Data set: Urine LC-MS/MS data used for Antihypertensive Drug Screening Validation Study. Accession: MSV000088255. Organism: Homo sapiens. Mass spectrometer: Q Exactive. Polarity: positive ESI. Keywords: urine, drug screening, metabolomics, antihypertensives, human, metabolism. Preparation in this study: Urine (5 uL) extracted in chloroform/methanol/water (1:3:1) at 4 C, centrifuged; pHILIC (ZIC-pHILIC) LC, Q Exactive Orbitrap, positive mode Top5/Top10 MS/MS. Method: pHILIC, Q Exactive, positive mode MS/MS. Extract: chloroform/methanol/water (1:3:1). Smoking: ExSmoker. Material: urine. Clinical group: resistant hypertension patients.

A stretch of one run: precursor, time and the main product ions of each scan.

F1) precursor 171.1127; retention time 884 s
very strong, >50%: 125.108,171.113 | strong, 20-50%: 72.045 | medium, 5-20%: 55.054,84.081,89.071,108.081 | weak, <5%: 57.057,72.080,83.086,99.940,100.112,106.051,111.092,113.107,160.012

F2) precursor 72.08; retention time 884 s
very strong, >50%: 72.081 | strong, 20-50%: 55.055,57.057 | weak, <5%: 53.039,56.050

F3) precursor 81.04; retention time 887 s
very strong, >50%: 54.034 | medium, 5-20%: 53.998

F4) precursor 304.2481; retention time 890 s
very strong, >50%: 69.070,111.116 | medium, 5-20%: 53.002,55.054,199.168 | weak, <5%: 71.049,83.085

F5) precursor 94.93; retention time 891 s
very strong, >50%: 53.998,94.929 | strong, 20-50%: 54.034 | medium, 5-20%: 68.050,76.977

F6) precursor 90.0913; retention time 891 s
very strong, >50%: 72.081 | strong, 20-50%: 90.091 | medium, 5-20%: 70.065 | weak, <5%: 57.058,73.084

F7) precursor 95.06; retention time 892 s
very strong, >50%: 53.998,95.060 | strong, 20-50%: 54.034 | medium, 5-20%: 68.050

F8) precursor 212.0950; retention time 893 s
very strong, >50%: 212.096 | medium, 5-20%: 58.065,72.081,90.091,123.011 | weak, <5%: 53.002,59.049,70.065,88.076,141.023,168.068

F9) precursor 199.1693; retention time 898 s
very strong, >50%: 69.070,111.116 | medium, 5-20%: 53.003,55.055 | weak, <5%: 57.070,74.096,83.085,84.081,84.922,85.091,125.108,135.913,158.155

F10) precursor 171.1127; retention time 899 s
very strong, >50%: 125.107,171.113 | strong, 20-50%: 72.044 | medium, 5-20%: 55.055,57.058,89.071,108.080 | weak, <5%: 65.958,72.080,73.055,83.085,84.080,96.068,100.112,111.092,113.107,144.042,164.151

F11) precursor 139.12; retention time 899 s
very strong, >50%: 56.965,139.123 | strong, 20-50%: 94.929 | medium, 5-20%: 98.096 | weak, <5%: 70.065,111.092,122.059

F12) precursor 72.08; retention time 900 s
very strong, >50%: 72.081 | strong, 20-50%: 55.055 | medium, 5-20%: 57.057 | weak, <5%: 53.039,56.050

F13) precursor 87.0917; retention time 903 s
very strong, >50%: 70.065 | medium, 5-20%: 53.039,58.066,87.092

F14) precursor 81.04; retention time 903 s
very strong, >50%: 54.034 | strong, 20-50%: 53.998 | medium, 5-20%: 55.038

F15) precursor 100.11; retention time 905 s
very strong, >50%: 100.112 | strong, 20-50%: 55.055,72.081 | medium, 5-20%: 83.086 | weak, <5%: 55.903

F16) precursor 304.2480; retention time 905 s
very strong, >50%: 69.070,111.116 | medium, 5-20%: 53.003,55.055,199.168 | weak, <5%: 71.049,83.085

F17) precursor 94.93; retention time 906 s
very strong, >50%: 53.998,94.929 | strong, 20-50%: 54.034 | medium, 5-20%: 68.050 | weak, <5%: 71.877

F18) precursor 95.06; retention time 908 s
very strong, >50%: 53.998,95.060 | strong, 20-50%: 54.034 | medium, 5-20%: 68.050 | weak, <5%: 60.944,68.971

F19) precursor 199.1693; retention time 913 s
very strong, >50%: 69.070,111.116 | medium, 5-20%: 53.003,55.055,83.085 | weak, <5%: 57.070,71.049,84.081,126.020,158.153,194.865

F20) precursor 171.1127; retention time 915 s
very strong, >50%: 125.107,171.113 | strong, 20-50%: 72.044 | medium, 5-20%: 55.055,84.081,89.071,111.092 | weak, <5%: 57.057,72.081,83.086,95.998,100.112,108.080

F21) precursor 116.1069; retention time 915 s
very strong, >50%: 116.107 | strong, 20-50%: 58.066,59.073 | weak, <5%: 56.050,70.065,72.080,84.080

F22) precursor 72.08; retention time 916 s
very strong, >50%: 72.081 | strong, 20-50%: 55.055,57.057 | weak, <5%: 56.050

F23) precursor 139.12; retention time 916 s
very strong, >50%: 56.965,94.929,139.123 | medium, 5-20%: 70.065 | weak, <5%: 65.045

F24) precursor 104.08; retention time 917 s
very strong, >50%: 62.060,104.082 | strong, 20-50%: 58.066 | medium, 5-20%: 87.056

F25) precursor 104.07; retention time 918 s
very strong, >50%: 62.060 | strong, 20-50%: 58.066,87.055

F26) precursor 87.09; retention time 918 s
very strong, >50%: 70.065 | medium, 5-20%: 53.039,58.066,87.092

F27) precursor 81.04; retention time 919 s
very strong, >50%: 54.034 | medium, 5-20%: 53.998,56.909 | weak, <5%: 51.014,59.082

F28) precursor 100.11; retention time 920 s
very strong, >50%: 100.112 | strong, 20-50%: 55.054,72.080 | medium, 5-20%: 82.065,83.085

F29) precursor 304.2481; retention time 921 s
very strong, >50%: 69.070,111.116 | medium, 5-20%: 53.003,55.055,199.169 | weak, <5%: 57.070,71.049,83.086

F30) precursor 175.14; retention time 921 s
very strong, >50%: 70.065 | strong, 20-50%: 116.071 | medium, 5-20%: 60.081
